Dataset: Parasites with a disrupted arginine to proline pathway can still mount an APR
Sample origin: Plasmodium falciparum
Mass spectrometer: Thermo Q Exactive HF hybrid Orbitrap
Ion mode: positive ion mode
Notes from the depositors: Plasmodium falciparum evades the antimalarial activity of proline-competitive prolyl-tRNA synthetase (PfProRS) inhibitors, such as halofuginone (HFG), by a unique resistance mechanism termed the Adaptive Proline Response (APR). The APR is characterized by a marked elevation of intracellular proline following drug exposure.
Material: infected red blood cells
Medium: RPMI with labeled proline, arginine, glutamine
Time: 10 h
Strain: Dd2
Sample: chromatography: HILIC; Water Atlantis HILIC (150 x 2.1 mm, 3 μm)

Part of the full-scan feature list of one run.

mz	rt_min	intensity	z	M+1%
152.070	2.10	4.7e5	-	-
153.091	2.10	4.7e5	-	-
153.054	2.10	4.6e5	-	-
285.123	2.10	4.6e5	-	-
88.764	2.10	4.6e5	-	-
251.164	2.10	4.5e5	-	-
267.159	2.10	4.4e5	-	-
405.128	2.10	4.4e5	-	-
175.148	2.10	4.4e5	-	-
498.187	2.10	4.3e5	-	-
343.187	2.10	4.3e5	-	-
139.075	2.10	4.2e5	-	-
181.122	2.10	4.2e5	-	-
375.154	2.10	4.1e5	-	-
302.268	2.10	4.0e5	-	-
167.107	2.10	4.0e5	-	-
256.096	2.10	3.5e6	1	14
212.092	2.10	2.2e6	-	-
181.026	2.10	2.1e6	-	-
377.045	2.10	1.1e6	-	-
212.164	2.10	9.8e5	-	-
230.102	2.10	8.7e5	-	-
140.070	2.10	7.3e5	-	-
242.211	2.10	7.2e5	-	-
245.138	2.10	4.8e5	-	-
217.107	2.10	4.2e5	-	-
302.102	2.10	4.1e5	-	-
254.102	2.10	4.1e5	-	-
195.138	2.10	4.0e5	-	-
316.284	2.10	4.0e5	-	-
188.958	2.11	1.6e6	-	-
207.159	2.11	2.0e6	1	10
149.931	2.11	1.6e6	-	-
190.957	2.11	1.5e6	-	-
401.341	2.11	6.0e5	1	36
499.056	2.11	6.0e5	-	-
369.351	2.12	2.2e6	1	29
147.931	2.12	1.7e6	-	-
171.149	2.12	1.2e6	1	10
397.382	2.12	5.7e5	1	41
84.081	2.13	2.0e6	1	7
385.346	2.13	8.4e5	1	30
250.987	2.13	2.1e6	-	-
462.349	2.13	1.1e6	1	31
158.027	2.15	1.7e6	1	8
141.000	2.15	6.2e5	-	-
187.225	2.16	9.5e5	1	6
158.027	2.17	1.8e6	-	-
250.987	2.17	2.3e6	-	-
715.063	2.18	7.0e5	-	-
285.046	2.18	5.4e5	-	-
179.040	2.18	5.0e5	-	-
501.053	2.18	4.8e5	-	-
497.059	2.18	4.3e5	-	-
713.065	2.18	8.7e5	-	-
444.056	2.18	7.1e5	-	-
711.068	2.18	7.1e5	-	-
342.044	2.18	4.2e5	-	-
340.046	2.20	1.0e6	-	-
336.052	2.20	6.8e5	-	-
446.053	2.21	8.4e5	-	-
448.050	2.21	5.5e5	-	-
338.049	2.22	1.4e6	-	-
177.043	2.22	5.1e5	-	-
265.003	2.25	1.7e6	-	-
250.987	2.25	3.0e6	-	-
158.027	2.28	1.0e6	-	-
100.076	2.29	3.1e6	-	-
250.987	2.31	3.0e6	-	-
460.269	2.37	4.7e5	1	30
701.617	2.37	4.7e5	1	47
208.060	2.38	5.3e5	1	10
158.027	2.39	9.6e5	-	-
100.076	2.41	3.0e6	-	-
250.987	2.41	3.6e6	-	-
196.170	2.41	3.4e6	1	13
265.003	2.41	1.7e6	-	-
265.003	2.42	1.5e6	-	-
102.128	2.46	2.2e6	-	-
153.077	2.46	7.8e5	-	-
196.170	2.47	3.4e6	-	-
250.987	2.48	3.7e6	-	-
265.003	2.48	1.3e6	-	-
201.232	2.48	7.7e5	-	-
153.077	2.49	9.8e5	1	7
197.173	2.50	4.4e5	-	-
195.088	2.50	3.2e6	-	-
102.128	2.50	3.0e6	-	-
212.092	2.50	1.9e6	-	-
74.096	2.50	9.8e5	-	-
201.232	2.51	9.4e5	-	-
379.149	2.51	5.4e5	1	16
183.078	2.51	4.6e5	-	-
199.180	2.51	8.6e5	1	14
212.092	2.51	2.5e6	1	10
301.118	2.51	2.4e6	1	19
255.112	2.51	2.1e6	1	16
333.144	2.51	1.6e6	1	16
681.649	2.51	1.4e6	1	45
326.305	2.51	1.2e6	1	18
